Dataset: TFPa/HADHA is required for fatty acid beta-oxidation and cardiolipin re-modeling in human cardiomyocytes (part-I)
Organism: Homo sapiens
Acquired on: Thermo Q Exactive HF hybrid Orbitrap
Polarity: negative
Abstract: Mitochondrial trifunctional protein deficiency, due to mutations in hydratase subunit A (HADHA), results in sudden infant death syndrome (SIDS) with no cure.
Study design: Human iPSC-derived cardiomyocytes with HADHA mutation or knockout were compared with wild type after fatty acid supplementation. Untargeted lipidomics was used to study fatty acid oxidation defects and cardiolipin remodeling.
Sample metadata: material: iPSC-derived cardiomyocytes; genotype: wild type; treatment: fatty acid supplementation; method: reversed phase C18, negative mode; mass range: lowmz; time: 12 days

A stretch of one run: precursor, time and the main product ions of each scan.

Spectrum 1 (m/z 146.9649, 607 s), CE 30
	146.986[734]
	147.019[999]

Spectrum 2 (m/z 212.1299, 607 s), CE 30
	92.049[281]
	136.043[197]
	141.001[302]
	146.097[416]
	148.112[999]
	156.012[183]

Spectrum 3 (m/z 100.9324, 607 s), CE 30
	99.925[575]
	100.932[999]

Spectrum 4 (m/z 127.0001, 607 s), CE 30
	74.611[809]
	94.743[999]
	107.403[848]
	121.126[896]

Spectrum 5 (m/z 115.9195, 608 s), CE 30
	85.107[44]
	89.014[179]
	99.924[156]
	105.054[39]
	106.981[41]
	115.920[999]

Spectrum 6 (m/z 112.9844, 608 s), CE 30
	70.772[811]
	71.012[833]
	72.521[999]
	103.551[836]

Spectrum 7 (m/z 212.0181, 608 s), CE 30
	92.049[295]
	134.027[63]
	136.043[218]
	141.000[318]
	146.097[499]
	148.112[999]
	156.012[203]

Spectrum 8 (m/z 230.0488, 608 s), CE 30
	184.043[999]
	194.001[467]
	214.775[470]
	218.519[840]

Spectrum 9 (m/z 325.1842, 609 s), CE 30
	87.123[9]
	92.927[43]
	120.061[9]
	156.050[8]
	183.011[19]
	309.766[10]
	325.185[999]

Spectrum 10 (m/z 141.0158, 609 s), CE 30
	79.973[999]
	83.423[907]
	111.881[823]
	112.286[906]

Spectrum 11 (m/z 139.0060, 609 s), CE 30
	96.959[999]
	139.006[313]

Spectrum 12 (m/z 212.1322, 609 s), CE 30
	92.049[318]
	134.027[58]
	136.043[251]
	141.001[342]
	146.097[463]
	148.112[999]
	156.012[217]

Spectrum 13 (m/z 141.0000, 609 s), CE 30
	72.869[761]
	77.280[990]
	79.775[826]
	126.534[863]
	129.887[999]

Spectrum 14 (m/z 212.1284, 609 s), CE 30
	92.049[303]
	136.043[276]
	141.000[289]
	146.097[447]
	148.112[999]
	156.012[212]

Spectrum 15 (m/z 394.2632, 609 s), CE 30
	91.084[477]
	93.315[493]
	102.604[480]
	105.670[461]
	220.737[999]
	334.265[542]
	379.087[464]

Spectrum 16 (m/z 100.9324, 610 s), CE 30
	81.042[5]
	100.932[999]

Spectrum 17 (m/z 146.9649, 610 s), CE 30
	70.361[882]
	72.114[911]
	78.393[785]
	78.399[859]
	79.396[919]
	90.581[999]
	103.087[871]

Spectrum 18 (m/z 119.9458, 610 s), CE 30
	70.987[999]

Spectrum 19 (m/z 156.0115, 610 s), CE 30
	78.972[16]
	79.980[21]
	88.003[23]
	92.049[394]
	129.045[18]
	156.012[999]

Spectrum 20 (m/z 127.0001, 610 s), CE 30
	80.607[952]
	106.371[999]

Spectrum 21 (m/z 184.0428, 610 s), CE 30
	76.969[66]
	94.979[33]
	166.032[142]
	182.027[10]
	184.043[999]

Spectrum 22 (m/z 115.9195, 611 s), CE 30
	73.937[32]
	78.078[42]
	89.013[212]
	99.925[252]
	115.920[999]

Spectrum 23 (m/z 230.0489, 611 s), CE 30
	105.874[457]
	106.918[539]
	116.033[528]
	184.043[999]
	203.973[606]
	205.180[532]

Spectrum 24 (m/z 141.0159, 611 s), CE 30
	73.762[950]
	95.415[887]
	108.550[999]
	110.866[844]
	118.902[795]

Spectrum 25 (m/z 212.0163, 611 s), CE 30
	92.049[280]
	134.027[55]
	136.043[219]
	141.001[295]
	146.097[483]
	148.112[999]
	156.012[211]

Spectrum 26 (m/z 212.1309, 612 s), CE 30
	92.049[302]
	134.027[54]
	136.043[239]
	141.001[330]
	146.097[478]
	148.112[999]
	156.011[205]

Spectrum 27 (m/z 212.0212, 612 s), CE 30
	92.049[270]
	134.027[51]
	136.043[214]
	141.000[289]
	146.097[452]
	148.112[999]
	156.011[197]

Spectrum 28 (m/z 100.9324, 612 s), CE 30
	99.925[628]
	100.932[999]

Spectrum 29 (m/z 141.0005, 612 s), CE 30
	76.919[999]

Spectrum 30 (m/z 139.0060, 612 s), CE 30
	88.867[47]
	89.376[44]
	96.959[999]
	139.006[386]

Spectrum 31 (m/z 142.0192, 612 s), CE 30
	74.718[953]
	82.814[887]
	115.029[945]
	123.489[999]

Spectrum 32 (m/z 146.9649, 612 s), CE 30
	70.522[878]
	72.554[999]
	81.450[928]

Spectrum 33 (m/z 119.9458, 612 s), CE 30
	119.047[58]
	119.946[88]
	120.020[72]
	120.055[999]

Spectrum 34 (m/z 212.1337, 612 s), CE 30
	92.049[301]
	134.027[56]
	136.043[223]
	141.001[315]
	146.097[502]
	148.112[999]
	156.012[196]

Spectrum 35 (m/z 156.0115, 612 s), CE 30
	88.002[24]
	92.049[413]
	129.044[20]
	156.012[999]

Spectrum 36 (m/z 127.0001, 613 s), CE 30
	79.681[825]
	84.990[999]

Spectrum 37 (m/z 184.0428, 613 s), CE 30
	76.969[64]
	94.979[37]
	116.034[5]
	164.016[6]
	166.032[124]
	182.027[24]
	184.043[999]

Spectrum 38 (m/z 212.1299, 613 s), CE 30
	92.049[331]
	134.027[57]
	136.043[238]
	141.000[322]
	146.096[461]
	148.112[999]
	156.011[218]

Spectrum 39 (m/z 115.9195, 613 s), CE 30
	89.013[282]
	99.924[197]
	115.920[999]

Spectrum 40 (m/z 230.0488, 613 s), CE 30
	103.318[565]
	178.619[504]
	184.042[999]
	184.570[535]
	198.972[452]
	220.716[640]

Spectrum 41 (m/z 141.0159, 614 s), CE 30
	71.133[960]
	76.356[923]
	80.155[900]
	97.036[924]
	110.653[999]
	121.220[865]

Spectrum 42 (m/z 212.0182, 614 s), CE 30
	92.049[261]
	136.043[209]
	141.000[263]
	146.096[425]
	148.112[999]
	156.012[217]

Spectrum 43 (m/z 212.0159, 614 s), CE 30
	92.049[323]
	136.043[227]
	141.001[336]
	146.097[495]
	148.112[999]
	156.012[191]

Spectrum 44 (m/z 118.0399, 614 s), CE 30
	91.029[203]
	100.925[188]
	112.896[131]
	118.039[999]

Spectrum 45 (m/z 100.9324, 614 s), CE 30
	99.925[672]
	100.932[999]
	100.952[10]

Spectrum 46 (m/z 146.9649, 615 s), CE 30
	137.217[999]

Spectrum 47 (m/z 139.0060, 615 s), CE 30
	74.064[40]
	96.959[999]
	139.006[305]

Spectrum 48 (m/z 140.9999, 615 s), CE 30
	71.883[994]
	89.513[915]
	94.447[999]
	109.626[928]

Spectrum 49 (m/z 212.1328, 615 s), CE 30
	92.049[285]
	134.027[52]
	136.043[210]
	141.000[314]
	146.097[457]
	148.112[999]
	156.012[227]

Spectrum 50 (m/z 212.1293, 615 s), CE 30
	92.049[280]
	134.027[55]
	136.043[203]
	141.000[289]
	146.096[446]
	148.112[999]
	156.011[219]

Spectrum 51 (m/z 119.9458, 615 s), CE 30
	103.723[999]

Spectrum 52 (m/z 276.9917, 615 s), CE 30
	84.990[56]
	112.984[770]
	127.000[999]
	127.036[41]
	141.016[86]
	150.994[43]
	220.217[54]

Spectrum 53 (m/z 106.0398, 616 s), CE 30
	80.542[36]
	106.040[999]

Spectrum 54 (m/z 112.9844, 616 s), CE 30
	73.332[999]
	81.300[814]
	109.644[876]

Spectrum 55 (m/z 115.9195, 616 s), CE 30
	89.013[244]
	99.925[224]
	115.919[999]

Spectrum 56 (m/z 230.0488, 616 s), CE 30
	77.261[648]
	115.339[670]
	175.810[673]
	184.043[999]
	197.059[698]
	220.731[852]

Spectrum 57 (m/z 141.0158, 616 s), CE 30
	109.022[999]
	109.716[851]

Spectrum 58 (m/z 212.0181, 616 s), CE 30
	92.049[295]
	136.043[222]
	141.000[305]
	146.096[439]
	148.112[999]
	156.012[220]

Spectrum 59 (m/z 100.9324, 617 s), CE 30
	99.925[551]
	100.932[999]

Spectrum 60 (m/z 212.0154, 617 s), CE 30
	92.049[273]
	134.027[58]
	136.043[242]
	141.001[264]
	146.097[419]
	148.112[999]
	156.012[199]

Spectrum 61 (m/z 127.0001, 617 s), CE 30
	70.700[999]
	85.439[910]
	95.062[984]

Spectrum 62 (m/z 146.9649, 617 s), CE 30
	72.777[877]
	75.648[999]
	85.870[897]

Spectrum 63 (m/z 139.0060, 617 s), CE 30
	96.959[999]
	139.006[354]

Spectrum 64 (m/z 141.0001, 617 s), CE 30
	72.820[999]
	79.270[744]
	79.276[776]

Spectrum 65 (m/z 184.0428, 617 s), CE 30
	76.969[49]
	94.979[31]
	164.017[9]
	166.032[140]
	182.027[19]
	184.043[999]

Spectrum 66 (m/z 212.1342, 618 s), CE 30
	92.049[277]
	134.027[56]
	136.043[177]
	141.001[292]
	146.097[428]
	148.112[999]
	156.011[218]

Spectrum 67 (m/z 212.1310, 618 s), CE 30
	92.049[304]
	134.027[63]
	136.043[186]
	141.001[291]
	146.097[448]
	148.112[999]
	156.011[227]

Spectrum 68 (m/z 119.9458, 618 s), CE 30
	79.029[999]

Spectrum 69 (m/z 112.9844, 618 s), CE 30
	70.028[631]
	71.998[669]
	73.068[726]
	84.990[999]
	86.063[604]
	96.054[692]
	99.857[690]
	106.081[591]

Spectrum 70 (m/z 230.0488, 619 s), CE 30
	74.141[233]
	88.236[244]
	110.408[243]
	184.043[583]
	217.593[999]

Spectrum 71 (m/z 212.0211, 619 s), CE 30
	92.049[272]
	136.042[188]
	141.001[320]
	146.096[414]
	148.112[999]
	156.011[189]

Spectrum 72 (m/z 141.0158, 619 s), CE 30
	72.330[861]
	72.361[999]

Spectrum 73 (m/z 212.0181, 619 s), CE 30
	92.049[277]
	136.043[200]
	141.000[319]
	146.096[437]
	148.112[999]
	156.012[201]
	212.015[52]

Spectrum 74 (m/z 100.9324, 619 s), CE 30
	99.925[734]
	100.932[999]

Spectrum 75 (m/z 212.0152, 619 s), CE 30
	92.049[261]
	134.027[53]
	136.043[190]
	141.001[293]
	146.096[473]
	148.112[999]
	156.011[183]

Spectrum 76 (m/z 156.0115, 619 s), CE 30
	88.003[52]
	92.049[401]
	156.012[999]

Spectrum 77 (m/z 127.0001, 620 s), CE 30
	84.990[999]
	99.237[834]

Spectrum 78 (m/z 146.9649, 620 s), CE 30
	80.756[999]
	109.795[973]

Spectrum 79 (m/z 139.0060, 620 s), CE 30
	96.959[999]
	139.006[404]

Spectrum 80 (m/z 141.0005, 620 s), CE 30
	71.572[809]
	97.724[999]

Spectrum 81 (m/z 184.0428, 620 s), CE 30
	76.969[62]
	94.979[30]
	148.021[6]
	164.017[6]
	166.032[134]
	182.028[19]
	184.043[999]

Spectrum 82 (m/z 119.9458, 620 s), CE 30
	120.019[125]
	120.056[999]

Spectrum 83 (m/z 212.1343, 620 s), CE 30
	92.049[287]
	134.027[60]
	136.043[186]
	141.000[302]
	146.097[458]
	148.112[999]
	156.012[204]

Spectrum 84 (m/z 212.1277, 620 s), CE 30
	92.049[321]
	134.027[59]
	136.043[247]
	141.000[286]
	146.097[481]
	148.112[999]
	156.011[200]

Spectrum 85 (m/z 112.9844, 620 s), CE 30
	71.953[825]
	95.106[810]
	102.963[999]
	108.021[841]
	109.104[827]

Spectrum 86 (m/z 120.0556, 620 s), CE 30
	91.695[72]
	111.214[89]
	120.055[999]

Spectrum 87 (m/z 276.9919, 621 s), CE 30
	112.984[625]
	127.000[999]
	127.037[48]
	141.016[48]
	217.973[127]

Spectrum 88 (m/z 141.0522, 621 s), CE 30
	70.695[969]
	78.377[989]
	84.491[879]
	91.109[999]
	136.871[977]

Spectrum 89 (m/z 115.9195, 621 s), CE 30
	89.013[209]
	99.925[383]
	115.920[999]

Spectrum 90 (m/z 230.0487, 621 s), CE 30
	73.513[189]
	137.686[195]
	184.043[999]
	199.480[229]
	217.585[883]

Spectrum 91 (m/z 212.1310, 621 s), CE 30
	92.049[274]
	136.043[210]
	141.000[313]
	146.097[459]
	148.112[999]
	156.012[218]

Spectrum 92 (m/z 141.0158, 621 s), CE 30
	78.451[999]
	95.551[955]

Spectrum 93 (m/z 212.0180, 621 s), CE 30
	92.049[272]
	134.027[61]
	136.043[204]
	141.001[302]
	146.097[460]
	148.112[999]
	156.011[184]

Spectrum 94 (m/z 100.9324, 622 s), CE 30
	99.925[774]
	100.932[999]

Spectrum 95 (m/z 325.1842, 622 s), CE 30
	79.073[8]
	92.927[14]
	99.112[8]
	174.991[10]
	183.013[33]
	188.971[8]
	325.185[999]

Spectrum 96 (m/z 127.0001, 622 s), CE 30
	75.047[956]
	77.045[999]
	82.893[882]
	87.899[870]
	88.928[853]
	93.038[818]
	98.992[875]
	103.001[842]
	112.030[836]
	113.965[916]

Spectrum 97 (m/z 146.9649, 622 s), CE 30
	71.912[999]
	73.704[937]
	84.664[884]

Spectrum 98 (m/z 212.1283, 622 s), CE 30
	92.049[265]
	134.027[65]
	136.043[237]
	141.000[337]
	146.097[472]
	148.112[999]
	156.012[201]

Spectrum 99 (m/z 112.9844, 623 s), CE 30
	74.514[892]
	81.101[999]

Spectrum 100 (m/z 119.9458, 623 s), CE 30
	119.945[102]
	120.019[156]
	120.047[131]
	120.055[999]

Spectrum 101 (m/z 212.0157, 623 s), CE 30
	92.049[294]
	136.043[208]
	141.001[284]
	146.097[463]
	148.112[999]
	156.012[210]

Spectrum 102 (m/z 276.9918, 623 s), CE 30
	112.985[761]
	127.000[999]
	127.037[62]
	141.016[72]
	175.150[41]

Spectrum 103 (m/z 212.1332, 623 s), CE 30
	92.049[293]
	136.043[220]
	141.000[297]
	146.097[459]
	148.112[999]
	156.011[195]

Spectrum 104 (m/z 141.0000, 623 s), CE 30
	98.743[999]
	138.076[945]

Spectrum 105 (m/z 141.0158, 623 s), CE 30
	79.666[520]
	83.318[732]
	90.769[589]
	102.927[468]
	137.785[479]
	141.019[999]

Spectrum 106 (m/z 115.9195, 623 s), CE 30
	89.014[206]
	99.925[133]
	115.920[999]

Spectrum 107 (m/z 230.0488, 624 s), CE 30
	83.272[245]
	171.988[285]
	184.043[950]
	217.920[999]
	224.306[260]

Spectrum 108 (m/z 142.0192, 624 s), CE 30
	142.040[999]

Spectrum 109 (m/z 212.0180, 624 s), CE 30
	92.049[269]
	136.043[213]
	141.000[292]
	146.097[471]
	148.112[999]
	156.011[187]

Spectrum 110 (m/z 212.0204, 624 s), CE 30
	92.049[290]
	136.043[207]
	141.000[279]
	146.096[436]
	148.112[999]
	156.012[209]

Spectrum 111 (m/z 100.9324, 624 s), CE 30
	98.966[6]
	100.932[999]

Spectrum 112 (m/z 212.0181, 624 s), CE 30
	92.049[270]
	134.027[56]
	136.043[211]
	141.000[285]
	146.097[427]
	148.112[999]
	156.012[193]

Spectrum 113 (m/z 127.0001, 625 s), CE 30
	87.054[932]
	99.576[937]
	105.878[999]

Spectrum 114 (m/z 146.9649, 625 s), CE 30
	118.996[999]

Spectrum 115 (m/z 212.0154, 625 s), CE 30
	92.049[318]
	134.027[61]
	136.043[229]
	141.000[312]
	146.096[449]
	148.112[999]
	156.011[209]
	212.012[57]

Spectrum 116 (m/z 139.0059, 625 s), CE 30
	96.959[999]
	139.006[343]

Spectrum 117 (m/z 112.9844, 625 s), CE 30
	103.218[999]

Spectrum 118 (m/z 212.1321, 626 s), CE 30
	92.049[330]
	136.043[234]
	141.000[350]
	146.097[478]
	148.112[999]
	156.012[206]
